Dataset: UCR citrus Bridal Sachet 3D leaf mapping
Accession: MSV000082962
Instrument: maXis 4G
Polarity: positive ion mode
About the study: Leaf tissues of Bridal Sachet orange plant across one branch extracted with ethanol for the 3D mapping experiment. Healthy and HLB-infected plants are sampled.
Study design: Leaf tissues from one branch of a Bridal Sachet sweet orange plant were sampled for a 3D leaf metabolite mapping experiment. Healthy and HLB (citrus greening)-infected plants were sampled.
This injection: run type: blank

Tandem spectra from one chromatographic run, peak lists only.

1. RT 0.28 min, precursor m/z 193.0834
84.010 (4), 132.949 (5), 133.032 (4), 136.048 (3), 159.967 (4), 161.968 (3), 163.023 (4), 166.030 (3), 166.992 (5), 168.948 (3), 175.076 (5), 178.107 (5), 187.101 (4), 193.084 (100)

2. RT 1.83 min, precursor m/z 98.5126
96.009 (13), 96.531 (14), 98.513 (100)

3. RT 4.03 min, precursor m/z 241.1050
105.035 (26), 158.997 (12), 177.022 (15), 183.968 (14), 188.100 (13), 195.131 (10), 210.956 (13), 218.955 (11), 218.980 (10), 222.003 (10), 228.914 (13), 228.973 (15), 230.977 (17), 241.104 (100)

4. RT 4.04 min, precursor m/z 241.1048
97.990 (7), 133.013 (10), 140.823 (9), 147.039 (8), 149.986 (7), 182.020 (8), 189.015 (7), 203.993 (7), 214.043 (9), 221.996 (9), 222.941 (8), 231.911 (11), 232.977 (7), 241.105 (100)

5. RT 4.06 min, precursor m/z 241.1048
111.115 (8), 139.112 (10), 164.073 (13), 200.023 (18), 216.966 (8), 241.103 (100)

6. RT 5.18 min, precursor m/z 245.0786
133.982 (8), 215.017 (5), 222.855 (9), 228.098 (5), 239.107 (12), 245.076 (100)

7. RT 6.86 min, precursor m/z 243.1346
80.950 (8), 97.995 (9), 132.033 (10), 144.001 (12), 161.947 (9), 179.100 (9), 193.112 (9), 194.986 (8), 201.038 (7), 207.039 (8), 216.928 (6), 227.195 (9), 230.084 (13), 243.136 (100)

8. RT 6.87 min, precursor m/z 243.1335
111.117 (7), 125.021 (10), 133.917 (7), 161.949 (6), 173.937 (9), 194.989 (7), 206.025 (7), 218.946 (6), 220.052 (7), 222.007 (6), 225.080 (9), 233.962 (11), 235.124 (8), 243.134 (100)

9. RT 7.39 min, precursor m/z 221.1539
81.071 (18), 84.961 (11), 137.922 (11), 143.053 (11), 143.998 (12), 159.007 (12), 167.983 (14), 177.012 (11), 178.069 (20), 197.935 (11), 200.096 (15), 200.942 (12), 205.102 (16), 221.151 (100)

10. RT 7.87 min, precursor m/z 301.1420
126.033 (11), 150.939 (8), 167.060 (8), 175.043 (5), 178.012 (7), 220.892 (7), 232.939 (10), 252.907 (8), 255.919 (10), 268.061 (8), 277.096 (7), 277.969 (8), 297.062 (9), 301.144 (100)

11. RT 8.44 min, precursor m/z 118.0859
95.012 (12), 118.086 (100)

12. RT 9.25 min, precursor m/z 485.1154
80.951 (2), 201.077 (2), 275.109 (2), 292.963 (3), 332.130 (3), 332.255 (3), 337.939 (2), 365.071 (3), 389.979 (3), 426.894 (2), 427.257 (3), 437.360 (2), 481.974 (2), 485.118 (100)
